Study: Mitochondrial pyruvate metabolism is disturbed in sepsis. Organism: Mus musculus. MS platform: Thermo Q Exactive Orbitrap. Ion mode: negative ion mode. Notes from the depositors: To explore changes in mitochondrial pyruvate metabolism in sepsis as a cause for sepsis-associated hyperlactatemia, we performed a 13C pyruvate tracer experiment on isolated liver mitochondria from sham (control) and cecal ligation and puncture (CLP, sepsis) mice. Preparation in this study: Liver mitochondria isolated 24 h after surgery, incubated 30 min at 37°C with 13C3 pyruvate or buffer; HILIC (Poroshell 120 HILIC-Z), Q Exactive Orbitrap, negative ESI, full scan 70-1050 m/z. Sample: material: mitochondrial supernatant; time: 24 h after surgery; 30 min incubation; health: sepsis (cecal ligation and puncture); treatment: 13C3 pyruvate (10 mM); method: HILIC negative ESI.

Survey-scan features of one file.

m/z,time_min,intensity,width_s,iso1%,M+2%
440.364,31.66,1.3e6,16,-,-
458.367,31.67,8.8e5,54,-,-
525.427,31.67,3.2e5,23,-,-
509.359,31.68,4.0e5,20,-,-
367.295,31.69,3.3e5,18,-,-
354.310,31.70,4.2e5,31,-,-
99.009,31.71,7.1e5,198,-,-
425.345,31.71,4.9e5,13,-,-
457.363,31.72,3.2e6,58,-,-
238.217,31.72,7.6e5,16,-,-
455.384,31.73,8.5e6,14,27,4
378.336,31.73,6.5e6,8,-,-
414.332,31.73,7.4e5,13,26,-
431.340,31.73,4.3e5,16,-,-
147.030,31.73,3.4e5,3,-,-
459.379,31.74,1.2e6,23,28,-
413.289,31.74,3.4e5,13,-,-
410.326,31.74,3.1e5,14,-,-
220.206,31.76,5.8e5,12,-,-
500.406,31.76,3.6e5,48,-,-
695.311,31.77,2.4e6,11,35,10
314.268,31.77,4.2e5,14,-,-
470.396,31.78,4.4e5,14,-,-
818.587,31.80,2.5e6,14,-,-
483.416,31.80,6.1e5,17,31,-
463.353,31.80,3.4e5,22,-,-
598.516,31.80,3.3e5,92,-,-
255.225,31.84,1.9e6,5,-,-
634.577,31.84,7.2e5,10,36,-
255.222,31.84,6.1e5,10,-,-
255.221,31.84,4.8e5,6,-,-
651.604,31.84,4.7e5,8,41,-
601.523,31.85,9.6e5,14,-,-
413.373,31.85,4.7e5,35,-,-
702.596,31.85,4.5e5,13,-,-
447.343,31.85,4.2e5,15,-,-
355.294,31.86,4.9e6,14,21,-
588.511,31.86,8.0e5,14,-,-
212.080,31.86,5.4e5,17,-,-
818.587,31.87,2.3e6,7,-,-
511.473,31.87,2.2e6,11,39,-
365.235,31.87,3.9e5,12,-,-
701.593,31.88,7.8e5,14,-,-
1012.788,31.88,5.8e5,14,68,-
256.228,31.88,3.5e5,14,-,-
587.507,31.89,2.0e6,14,-,-
301.237,31.89,5.0e5,13,-,-
255.226,31.90,1.9e6,9,17,-
554.417,31.90,3.5e5,29,-,-
147.030,31.90,3.3e5,9,-,-
255.241,31.93,1.2e6,7,-,-
337.234,31.93,4.7e5,13,-,-
764.522,31.93,3.4e5,153,-,-
315.252,31.95,6.5e5,15,-,-
455.420,31.96,1.5e6,15,28,-
511.448,31.96,3.0e5,30,-,-
440.348,31.96,4.5e5,15,-,-
602.526,31.96,4.0e5,14,-,-
414.357,31.96,3.7e5,14,-,-
398.290,31.96,3.3e5,22,-,-
714.506,31.96,3.3e5,130,-,-
87.009,31.97,2.5e6,71,-,-
212.080,31.97,4.0e5,10,-,-
255.243,31.97,3.4e5,7,-,-
147.030,31.98,3.8e5,5,-,-
818.587,31.99,2.3e6,9,-,-
486.390,31.99,1.1e6,22,32,-
740.522,31.99,5.8e5,206,-,-
426.368,31.99,4.5e5,22,-,-
425.337,32.02,1.3e6,19,-,-
583.352,32.02,5.3e5,234,-,-
328.284,32.02,4.7e5,14,-,-
509.432,32.02,3.8e5,31,-,-
866.589,32.04,1.4e6,236,-,-
396.310,32.04,3.5e5,17,-,-
439.317,32.05,2.0e6,14,25,-
891.591,32.05,4.8e5,223,-,-
426.340,32.05,3.6e5,18,-,-
399.096,32.07,1.4e6,14,-,-
481.400,32.07,1.3e6,16,36,-
381.347,32.08,1.6e6,16,27,-
473.359,32.08,9.4e5,17,30,-
417.106,32.08,4.5e5,14,-,-
441.369,32.09,1.7e6,17,-,-
326.268,32.09,1.3e6,13,22,-
147.030,32.09,3.0e5,13,-,-
400.095,32.10,3.4e5,14,-,-
459.117,32.11,7.4e5,13,-,-
818.586,32.12,2.3e6,3,-,-
442.372,32.13,4.4e5,18,-,-
452.337,32.13,3.8e5,20,-,-
492.380,32.13,3.8e5,35,-,-
449.374,32.13,3.3e5,12,-,-
427.353,32.14,6.3e5,33,30,-
325.077,32.14,6.2e5,14,-,-
468.416,32.14,5.1e5,70,37,-
528.438,32.14,4.4e5,75,-,-
337.320,32.16,5.9e6,14,-,-
212.070,32.16,5.8e5,45,-,-
456.416,32.16,4.7e5,33,-,-
75.009,32.17,1.5e6,11,-,-
818.586,32.18,2.1e6,4,-,-
281.247,32.19,7.4e6,15,19,-
338.324,32.19,1.3e6,14,-,-
532.385,32.19,5.8e5,14,-,-
539.370,32.20,1.1e6,20,-,-
558.401,32.20,4.4e5,16,-,-
523.375,32.21,2.2e6,20,-,-
818.587,32.21,2.0e6,4,-,-
397.342,32.22,7.8e5,19,-,-
321.253,32.23,4.1e5,17,-,-
401.337,32.24,1.2e6,47,26,-
524.378,32.24,6.9e5,20,-,-
509.359,32.25,3.2e5,27,-,-
499.330,32.26,4.7e5,18,-,-
147.030,32.26,3.3e5,8,-,-
314.268,32.26,3.0e5,15,-,-
212.080,32.27,5.1e5,10,-,-
531.474,32.29,5.8e5,19,37,-
210.059,32.30,4.2e5,226,-,-
265.227,32.30,3.8e5,24,-,-
540.373,32.30,3.5e5,20,-,-
818.587,32.31,2.0e6,3,-,-
393.347,32.32,3.4e6,17,25,-
420.358,32.32,3.3e5,18,-,-
454.372,32.32,3.3e5,48,-,-
568.506,32.37,1.4e6,13,40,-
453.368,32.38,1.2e6,50,-,-
212.080,32.39,4.7e5,3,-,-
447.442,32.39,4.3e5,24,-,-
422.337,32.39,3.6e5,14,-,-
818.587,32.40,2.2e6,5,-,-
492.416,32.40,4.0e5,17,33,-
75.009,32.41,1.4e6,11,-,-
417.332,32.41,9.6e5,16,25,-
147.030,32.43,3.1e5,8,-,-
147.030,32.48,3.1e5,9,-,-
469.437,32.49,1.2e6,13,33,-
269.247,32.51,1.3e6,27,23,-
299.269,32.52,1.0e6,20,20,-
536.443,32.52,7.0e5,14,31,-
473.395,32.53,5.8e5,21,-,-
433.355,32.54,3.2e5,16,-,-
75.009,32.55,1.3e6,6,-,-
443.384,32.55,1.1e6,42,30,-
325.320,32.56,8.1e5,18,24,-
459.406,32.58,4.3e5,20,-,-
464.331,32.58,3.0e5,206,-,-
522.427,32.58,3.0e5,28,-,-
455.421,32.59,2.3e6,16,31,-
98.061,32.59,6.6e5,22,-,-
488.378,32.61,4.1e5,19,-,-
469.400,32.62,1.5e6,14,-,-
329.198,32.62,1.0e6,16,22,-
534.464,32.64,1.1e6,14,33,-
212.070,32.64,6.1e5,17,-,-
470.404,32.65,4.2e5,15,-,-
353.315,32.66,5.3e6,15,22,-
514.459,32.66,6.2e5,43,32,-
383.326,32.66,5.9e5,23,24,-
516.405,32.66,3.2e5,22,-,-
487.374,32.68,1.4e6,20,-,-
339.299,32.68,1.1e6,58,27,-
214.081,32.68,4.4e5,300,-,-
323.305,32.69,8.7e5,24,22,-
147.030,32.70,3.0e5,5,-,-
432.383,32.73,9.2e5,18,33,-
482.432,32.75,3.3e5,21,-,-
341.315,32.76,8.8e5,18,-,-
454.353,32.76,4.9e5,30,-,-
331.265,32.77,1.6e6,286,-,-
394.331,32.78,7.1e5,16,-,-
212.080,32.78,5.4e5,51,-,-
507.371,32.80,3.5e5,166,35,-
212.070,32.81,5.7e5,18,-,-
553.385,32.85,3.1e6,24,31,6
463.327,32.85,1.3e6,232,-,-
415.352,32.85,4.9e5,32,28,-
820.596,32.85,4.3e5,224,-,-
513.346,32.86,8.2e5,22,-,-
395.363,32.87,7.1e6,16,26,3
455.384,32.88,8.5e6,20,27,5
537.390,32.89,5.1e6,24,30,5
842.589,32.89,3.5e6,246,-,-
867.592,32.89,7.7e5,216,-,-
438.358,32.90,3.1e6,20,27,-
90.734,32.90,7.2e5,200,-,-
431.340,32.90,5.9e5,14,-,-
335.268,32.91,1.4e6,25,22,-
378.336,32.92,1.1e6,20,-,-
403.305,32.93,3.0e5,122,-,-
75.009,32.94,1.5e6,39,-,-
457.363,32.96,8.5e5,29,-,-
465.405,32.97,5.1e5,17,-,-
346.284,32.98,5.8e5,146,-,-
568.506,33.00,8.7e5,14,33,-
469.364,33.00,7.8e5,20,27,-
345.281,33.04,2.8e6,232,-,-
279.243,33.05,1.5e6,33,-,-
480.453,33.05,3.2e5,26,-,-
445.353,33.08,1.4e6,136,-,-
527.406,33.08,4.4e5,20,-,-
424.389,33.09,1.1e6,22,28,-
484.411,33.09,4.3e5,23,30,-
147.030,33.09,3.1e5,13,-,-
213.078,33.10,8.5e6,319,-,-
505.374,33.11,5.8e6,223,-,-
212.070,33.11,6.9e5,23,-,-
469.437,33.12,2.2e6,17,30,-
90.733,33.12,4.2e5,134,-,-
506.378,33.14,1.5e6,208,-,-
803.562,33.15,3.8e5,136,-,-
212.070,33.16,6.0e5,9,-,-
446.356,33.16,3.5e5,92,-,-
283.263,33.18,7.0e6,3,-,-
492.405,33.20,8.7e5,18,-,-
697.438,33.21,5.5e5,144,-,-
411.358,33.21,4.4e5,19,-,-
526.458,33.22,1.2e6,40,-,-
471.379,33.22,5.3e5,16,27,-
516.405,33.27,3.6e5,16,-,-
466.437,33.28,5.5e5,21,40,-
843.592,33.29,1.8e6,238,-,-
212.081,33.29,4.3e5,2,-,-
523.411,33.29,4.0e5,37,32,-
75.009,33.30,1.4e6,5,-,-
629.554,33.30,4.0e5,17,41,-
615.539,33.31,5.8e5,17,42,-
567.536,33.31,3.1e5,13,-,-
892.603,33.32,1.5e6,227,-,-
463.389,33.32,4.2e5,40,-,-
768.542,33.32,3.1e5,72,-,-
729.624,33.33,3.8e5,16,61,-
329.268,33.34,3.1e5,18,-,-
283.255,33.35,5.6e5,17,-,-
486.390,33.35,5.6e5,17,-,-
309.289,33.37,5.5e5,32,25,-
893.607,33.38,8.9e5,230,-,-
790.537,33.38,8.4e5,156,-,-
283.271,33.38,3.8e5,16,-,-
819.593,33.41,1.4e6,232,-,-
527.462,33.41,4.3e5,39,-,-
868.604,33.42,3.3e6,223,-,-
430.372,33.42,5.6e5,28,-,-
791.540,33.42,4.8e5,113,-,-
75.009,33.44,1.3e6,3,-,-
818.588,33.46,2.5e6,45,-,-
283.260,33.46,1.1e6,13,-,-
845.608,33.47,2.6e6,223,-,-
491.358,33.48,3.7e5,114,-,-
869.607,33.49,1.8e6,223,29,7
767.541,33.49,9.7e5,171,-,-
369.347,33.49,6.5e5,27,-,-
429.369,33.50,2.3e6,29,-,-
846.610,33.52,7.6e5,209,-,-
214.079,33.52,3.4e5,157,-,-
75.009,33.53,1.4e6,5,-,-
802.558,33.53,7.5e5,212,-,-
75.009,33.57,1.3e6,6,-,-
568.506,33.58,7.0e5,21,36,-
408.394,33.58,4.2e5,25,34,-
528.474,33.59,2.8e6,53,33,-
468.453,33.60,8.7e5,69,-,-
570.522,33.60,6.4e5,58,-,-
830.589,33.60,5.4e5,155,-,-
509.432,33.61,8.5e5,27,29,-
112.001,33.61,5.7e5,333,-,-
844.604,33.63,5.0e6,224,-,-
212.069,33.64,6.0e5,23,-,-
213.074,33.64,5.9e5,238,-,-
147.030,33.65,3.5e5,35,-,-
818.587,33.68,2.4e6,9,-,-
212.081,33.69,4.0e5,5,-,-
742.538,33.70,6.3e5,117,-,-
99.009,33.72,5.8e5,13,-,-
446.356,33.73,3.3e5,28,-,-
743.541,33.75,3.5e5,108,-,-
672.505,33.75,3.3e5,91,-,-
564.475,33.77,6.9e5,40,-,-
492.405,33.80,7.3e5,20,34,-
766.537,33.81,2.1e6,182,-,-
818.588,33.82,2.5e6,27,-,-
452.384,33.82,7.2e5,34,35,-
115.921,33.84,9.2e6,17,-,-
75.009,33.84,1.4e6,9,-,-
99.009,33.84,5.6e5,3,-,-
392.363,33.85,4.9e5,21,-,-
578.490,33.90,1.3e6,38,-,-
594.485,33.93,3.7e5,37,-,-
471.379,33.99,3.6e5,27,-,-
542.453,34.03,5.8e5,19,35,-
408.347,34.05,4.5e5,20,-,-
453.369,34.05,4.1e5,23,33,-
556.470,34.13,4.7e5,42,-,-
579.494,34.22,5.0e5,38,-,-
202.108,34.23,6.9e5,33,-,-
240.123,34.24,3.1e5,23,-,-
130.944,34.25,8.1e6,79,-,-
188.092,34.25,4.4e5,34,-,-
87.009,34.27,2.9e6,97,-,-
818.588,34.29,1.2e6,6,-,-
130.944,34.33,9.2e6,4,-,-
103.040,34.33,3.3e6,40,-,-
108.996,34.33,1.9e6,21,-,-
117.056,34.33,9.5e5,32,-,-
123.012,34.33,8.7e5,36,-,-
96.960,34.33,8.3e5,28,-,-
318.227,34.33,5.5e5,48,-,-
147.030,34.33,4.3e5,30,-,-
186.077,34.33,3.5e5,39,-,-
130.087,34.33,3.4e5,24,-,-
174.113,34.34,5.0e5,31,-,-
145.014,34.34,3.8e5,28,-,-
141.056,34.38,4.8e5,20,-,-
818.588,34.39,4.9e5,4,-,-
169.017,34.40,1.5e6,23,-,-
94.981,34.45,6.9e5,17,-,-
223.019,34.46,5.8e6,6,-,-
130.944,34.47,9.3e6,24,-,-
186.973,34.47,4.4e5,13,-,-
116.928,34.48,4.5e6,54,-,-
172.958,34.48,5.0e5,12,-,-
113.022,34.49,4.1e6,24,3,-
223.019,34.50,9.0e6,3,-,-
302.232,34.50,5.7e5,37,-,-
204.970,34.50,5.6e5,10,-,-
308.146,34.50,4.6e5,23,-,-
176.983,34.50,3.9e5,12,-,-
218.986,34.50,3.8e5,10,-,-
99.006,34.51,1.3e6,19,-,-
185.043,34.51,1.1e6,26,-,-
240.121,34.51,3.9e5,17,-,-
212.080,34.51,3.6e5,16,-,-
171.027,34.53,4.4e5,21,-,-
210.999,34.53,3.9e5,48,-,-
183.027,34.54,5.8e5,20,-,-
169.048,34.55,3.9e6,28,-,-
181.009,34.55,2.8e6,16,5,-
112.986,34.55,9.8e5,42,-,-
246.980,34.55,9.4e5,10,-,-
169.012,34.55,8.7e5,22,-,-
235.017,34.55,7.9e5,10,-,-
99.009,34.55,7.9e5,80,-,-
157.012,34.55,6.1e5,24,-,-
166.994,34.55,5.3e5,12,-,-
155.032,34.55,4.6e5,25,-,-
221.001,34.55,4.5e5,9,-,-
303.003,34.56,1.4e6,10,8,-
251.050,34.56,1.3e6,18,-,-
288.988,34.56,4.7e5,7,-,-
275.009,34.56,4.5e5,8,-,-
291.042,34.56,3.4e5,11,-,-
328.982,34.56,3.4e5,9,-,-
248.996,34.58,1.1e6,12,-,-
116.972,34.58,8.9e5,21,-,-
330.998,34.59,1.5e6,12,7,-
443.012,34.59,3.8e5,9,-,-
128.005,34.59,3.7e5,26,-,-
358.992,34.59,3.6e5,17,-,-
263.011,34.60,5.3e6,14,7,-
317.019,34.60,6.8e5,10,-,-
385.006,34.60,5.8e5,9,-,-
583.022,34.60,3.4e5,9,-,-
277.027,34.61,1.5e6,12,-,-
413.001,34.61,6.8e5,12,-,-
143.991,34.61,4.4e5,28,-,-
276.990,34.61,4.1e5,18,-,-
345.013,34.62,5.3e6,12,9,2
567.027,34.62,7.9e5,11,-,-
359.029,34.62,4.8e5,12,-,-
441.033,34.62,3.0e5,10,-,-
427.017,34.63,2.4e6,11,12,-
333.052,34.63,1.0e6,14,15,-
497.060,34.63,3.9e5,14,-,-
403.019,34.64,4.2e5,12,-,-
113.993,34.64,3.3e5,28,-,-
485.023,34.65,9.2e5,12,-,-
127.996,34.65,7.0e5,25,-,-
649.030,34.65,4.9e5,10,-,-
509.021,34.66,7.0e5,12,16,-
469.028,34.67,5.9e6,14,-,-
291.006,34.67,4.3e6,18,9,-
373.009,34.67,3.1e6,15,-,-
209.004,34.67,2.7e6,24,-,-
388.027,34.67,1.7e6,15,17,-
415.056,34.67,7.0e5,13,-,-
619.019,34.68,3.2e5,14,-,-
455.012,34.69,1.5e6,14,-,-
633.035,34.69,9.7e5,13,20,-
731.032,34.69,3.3e5,10,-,-
551.032,34.70,2.2e6,13,16,4
470.032,34.70,8.5e5,14,22,-
537.016,34.70,6.4e5,15,-,-
715.037,34.70,5.8e5,13,-,-
374.012,34.70,3.5e5,14,-,-
212.070,34.71,3.2e5,14,-,-
212.070,34.72,3.1e5,12,-,-
127.001,34.74,9.4e6,5,-,-
130.944,34.77,7.8e6,3,-,-
147.030,34.77,3.5e5,43,-,-
